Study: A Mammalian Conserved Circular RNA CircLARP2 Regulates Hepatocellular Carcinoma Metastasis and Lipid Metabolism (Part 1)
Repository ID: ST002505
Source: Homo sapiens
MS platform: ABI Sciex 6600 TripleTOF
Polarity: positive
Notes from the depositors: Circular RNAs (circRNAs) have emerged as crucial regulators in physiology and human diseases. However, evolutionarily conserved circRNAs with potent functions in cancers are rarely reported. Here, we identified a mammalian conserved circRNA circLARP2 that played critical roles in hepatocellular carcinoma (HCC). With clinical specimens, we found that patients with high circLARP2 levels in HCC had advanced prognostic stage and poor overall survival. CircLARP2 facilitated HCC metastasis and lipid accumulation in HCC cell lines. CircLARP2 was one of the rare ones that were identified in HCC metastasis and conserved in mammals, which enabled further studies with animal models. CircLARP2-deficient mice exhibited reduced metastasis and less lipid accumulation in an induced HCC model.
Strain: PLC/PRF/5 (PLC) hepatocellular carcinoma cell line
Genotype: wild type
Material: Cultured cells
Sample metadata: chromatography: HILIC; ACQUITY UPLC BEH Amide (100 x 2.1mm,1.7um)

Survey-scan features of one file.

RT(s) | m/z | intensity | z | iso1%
532 | 1072.958 | 2.7e3 | - | -
533 | 780.886 | 6.7e3 | - | -
533 | 858.671 | 5.6e3 | - | -
533 | 717.646 | 3.2e3 | - | -
533 | 111.091 | 3.1e3 | - | -
533 | 859.070 | 3.0e3 | - | -
533 | 782.800 | 2.8e3 | - | -
533 | 660.824 | 6.1e3 | - | -
533 | 401.137 | 5.6e3 | - | -
533 | 428.040 | 3.6e3 | - | -
533 | 660.989 | 3.3e3 | - | -
533 | 861.171 | 2.7e3 | - | -
533 | 1073.091 | 2.5e3 | - | -
533 | 780.616 | 2.4e3 | - | -
533 | 715.732 | 6.1e3 | - | -
533 | 780.797 | 6.0e3 | - | -
533 | 954.302 | 5.8e3 | - | -
533 | 296.112 | 5.3e3 | - | -
533 | 715.820 | 3.9e3 | - | -
533 | 1073.578 | 3.3e3 | - | -
533 | 858.485 | 2.6e3 | - | -
534 | 715.972 | 5.3e3 | - | -
534 | 279.160 | 2.5e3 | - | -
534 | 438.239 | 2.3e3 | - | -
534 | 104.107 | 6.4e3 | - | -
534 | 715.901 | 5.1e3 | - | -
534 | 954.411 | 4.0e3 | - | -
534 | 123.055 | 3.5e3 | - | -
534 | 858.781 | 3.1e3 | - | -
534 | 782.976 | 3.0e3 | - | -
534 | 104.106 | 6.4e3 | - | -
534 | 780.971 | 2.8e3 | - | -
534 | 279.156 | 2.4e3 | - | -
534 | 192.031 | 2.4e3 | - | -
534 | 952.747 | 5.3e3 | - | -
534 | 157.061 | 5.3e3 | 1 | 8
534 | 780.788 | 4.3e3 | - | -
534 | 348.070 | 4.1e3 | - | -
535 | 860.866 | 3.6e3 | - | -
535 | 781.068 | 3.5e3 | - | -
535 | 171.149 | 3.5e3 | - | -
535 | 1073.216 | 6.1e3 | - | -
535 | 715.893 | 4.3e3 | - | -
535 | 401.142 | 6.2e3 | - | -
535 | 1072.957 | 3.0e3 | - | -
535 | 503.317 | 2.6e3 | 1 | 25
535 | 1076.206 | 2.4e3 | - | -
535 | 252.163 | 2.3e3 | - | -
535 | 858.875 | 4.9e3 | - | -
535 | 296.116 | 4.3e3 | - | -
535 | 405.010 | 2.6e3 | - | -
535 | 118.085 | 2.5e3 | - | -
536 | 858.965 | 5.1e3 | - | -
536 | 954.300 | 3.7e3 | - | -
536 | 166.063 | 3.5e3 | - | -
536 | 222.030 | 3.2e3 | - | -
536 | 1073.202 | 2.5e3 | - | -
536 | 656.352 | 2.5e3 | - | -
536 | 660.827 | 2.3e3 | - | -
536 | 715.807 | 3.2e3 | - | -
536 | 1073.334 | 2.9e3 | - | -
536 | 428.103 | 2.6e3 | - | -
536 | 298.095 | 7.3e3 | - | -
536 | 348.066 | 3.9e3 | - | -
536 | 670.361 | 3.3e3 | 2 | 50
537 | 157.058 | 3.8e3 | - | -
537 | 218.185 | 3.0e3 | - | -
537 | 955.073 | 2.3e3 | - | -
537 | 183.507 | 5.6e3 | - | -
537 | 656.344 | 3.1e3 | 1 | 36
537 | 858.771 | 2.5e3 | - | -
537 | 205.154 | 1.0e4 | - | -
537 | 447.580 | 4.4e3 | - | -
537 | 242.643 | 2.5e3 | - | -
537 | 954.419 | 2.5e3 | - | -
538 | 205.151 | 8.0e3 | - | -
538 | 296.114 | 4.8e3 | 1 | 23
538 | 715.729 | 4.1e3 | - | -
538 | 326.014 | 3.6e3 | - | -
538 | 438.235 | 3.3e3 | - | -
538 | 205.085 | 3.0e3 | - | -
538 | 158.091 | 3.0e3 | - | -
538 | 427.101 | 9.9e3 | - | -
538 | 344.146 | 2.3e3 | - | -
538 | 250.091 | 1.4e4 | 1 | 15
538 | 582.207 | 4.1e3 | - | -
538 | 860.969 | 2.3e3 | - | -
539 | 368.140 | 1.1e4 | - | -
539 | 124.086 | 8.0e3 | - | -
539 | 104.106 | 7.5e3 | - | -
539 | 447.249 | 5.8e3 | - | -
539 | 437.902 | 5.3e3 | - | -
539 | 780.797 | 2.9e3 | - | -
539 | 340.024 | 2.3e3 | - | -
540 | 329.142 | 2.5e3 | 1 | 18
540 | 116.070 | 3.8e3 | - | -
540 | 686.278 | 3.4e3 | 1 | 44
540 | 670.362 | 3.2e3 | - | -
541 | 279.156 | 2.4e3 | - | -
541 | 343.645 | 5.4e3 | - | -
541 | 241.031 | 4.6e3 | - | -
541 | 258.107 | 3.5e3 | - | -
541 | 242.640 | 2.6e3 | - | -
541 | 349.240 | 2.4e3 | - | -
541 | 348.068 | 4.6e3 | - | -
541 | 222.028 | 3.5e3 | - | -
541 | 170.056 | 2.3e3 | - | -
541 | 158.165 | 2.8e3 | - | -
541 | 166.063 | 2.7e3 | - | -
541 | 685.278 | 9.2e3 | - | -
541 | 192.031 | 3.4e3 | - | -
541 | 656.852 | 2.6e3 | - | -
542 | 158.090 | 2.3e3 | - | -
542 | 298.184 | 7.8e3 | - | -
542 | 157.058 | 5.2e3 | - | -
542 | 389.120 | 4.3e3 | - | -
542 | 157.080 | 2.9e3 | - | -
543 | 242.644 | 3.1e3 | - | -
544 | 110.070 | 2.3e4 | 1 | 11
544 | 298.186 | 7.6e3 | - | -
544 | 438.568 | 3.3e3 | - | -
544 | 369.142 | 2.4e3 | - | -
544 | 338.341 | 2.4e3 | - | -
545 | 343.143 | 1.4e4 | - | -
545 | 298.095 | 8.7e3 | - | -
545 | 186.075 | 8.1e3 | - | -
545 | 258.112 | 3.4e3 | - | -
545 | 251.096 | 2.3e3 | - | -
545 | 328.675 | 3.5e3 | - | -
545 | 171.148 | 3.3e3 | - | -
546 | 438.241 | 4.0e3 | - | -
546 | 223.075 | 3.6e3 | - | -
546 | 84.080 | 3.6e3 | - | -
546 | 170.091 | 1.3e4 | 1 | 11
546 | 205.154 | 7.0e3 | - | -
546 | 249.055 | 3.8e3 | - | -
546 | 157.078 | 3.0e3 | - | -
547 | 400.144 | 1.8e4 | 1 | 30
547 | 359.186 | 7.6e3 | - | -
547 | 241.027 | 3.0e3 | - | -
547 | 186.075 | 8.1e3 | 1 | 16
547 | 343.646 | 5.0e3 | 2 | 38
547 | 438.234 | 3.7e3 | - | -
548 | 250.092 | 1.5e4 | - | -
548 | 427.103 | 5.8e3 | - | -
548 | 176.121 | 5.7e3 | - | -
548 | 438.239 | 2.9e3 | - | -
548 | 447.580 | 2.7e3 | - | -
548 | 389.121 | 3.8e3 | - | -
549 | 656.347 | 2.8e3 | - | -
549 | 401.140 | 6.2e3 | - | -
550 | 279.158 | 2.6e3 | - | -
550 | 264.047 | 2.9e3 | - | -
550 | 158.162 | 2.4e3 | - | -
550 | 489.953 | 2.4e3 | - | -
551 | 222.026 | 3.1e3 | - | -
551 | 428.030 | 2.5e3 | 1 | 16
551 | 70.065 | 2.8e3 | - | -
551 | 428.036 | 2.7e3 | 1 | 14
551 | 222.030 | 2.4e3 | - | -
552 | 298.189 | 7.5e3 | - | -
552 | 258.109 | 4.0e3 | - | -
552 | 249.053 | 3.9e3 | - | -
552 | 356.153 | 2.5e3 | - | -
552 | 83.060 | 3.2e3 | - | -
553 | 242.641 | 3.9e3 | 2 | 16
553 | 241.030 | 3.2e3 | - | -
553 | 222.029 | 3.0e3 | - | -
553 | 192.030 | 2.4e3 | - | -
554 | 146.026 | 2.6e3 | - | -
554 | 326.012 | 2.6e3 | - | -
555 | 349.239 | 2.6e3 | - | -
555 | 338.338 | 2.4e3 | - | -
555 | 438.236 | 2.7e3 | - | -
555 | 176.123 | 5.0e3 | - | -
556 | 157.080 | 3.0e3 | - | -
556 | 389.119 | 3.0e3 | - | -
557 | 401.136 | 4.9e3 | - | -
557 | 222.027 | 2.9e3 | - | -
557 | 158.165 | 3.4e3 | 1 | 9
557 | 111.054 | 2.7e3 | - | -
557 | 157.077 | 2.6e3 | - | -
557 | 192.031 | 2.6e3 | - | -
558 | 223.073 | 3.7e3 | - | -
558 | 296.114 | 3.7e3 | - | -
558 | 118.086 | 2.4e3 | - | -
558 | 157.060 | 5.2e3 | - | -
558 | 427.098 | 3.6e3 | - | -
558 | 166.063 | 2.6e3 | - | -
558 | 359.185 | 5.7e3 | - | -
559 | 111.054 | 2.6e3 | - | -
559 | 123.055 | 3.0e3 | - | -
559 | 343.645 | 2.6e3 | - | -
559 | 116.070 | 3.6e3 | - | -
559 | 428.033 | 2.5e3 | - | -
560 | 401.145 | 5.3e3 | - | -
560 | 241.030 | 2.9e3 | - | -
561 | 171.149 | 3.0e3 | - | -
561 | 242.644 | 2.5e3 | - | -
561 | 343.143 | 7.7e3 | - | -
